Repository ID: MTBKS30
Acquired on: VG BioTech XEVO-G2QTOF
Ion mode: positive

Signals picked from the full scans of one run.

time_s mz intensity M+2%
663 225.167 1.2e2 -
672 224.164 5.2e2 -
674 124.111 3.6e2 -
675 225.169 1.1e2 -
678 125.116 2.4e1 -
679 93.070 7.5e1 -
682 124.114 2.0e2 -
682 224.170 2.1e2 -
686 124.109 1.6e2 -
688 141.959 9.4e1 -
691 97.970 6.0e1 -
702 124.119 5.1e1 -
704 225.163 5.2e1 -
705 124.113 2.4e2 -
714 338.340 8.1e2 -
719 141.957 1.2e2 -
723 141.960 1.5e2 -
723 97.965 6.5e1 -
727 124.112 1.7e2 -
728 124.107 4.1e1 -
738 225.161 2.5e1 -
744 224.164 3.1e2 -
745 141.957 1.8e2 -
749 124.109 1.1e2 -
753 124.112 1.8e2 -
754 141.957 2.0e2 -
755 97.964 6.3e1 -
757 97.969 8.2e1 -
759 141.961 1.3e2 -
760 93.067 5.7e1 -
763 124.113 1.2e2 -
813 97.968 9.4e1 -
817 97.969 4.2e1 -
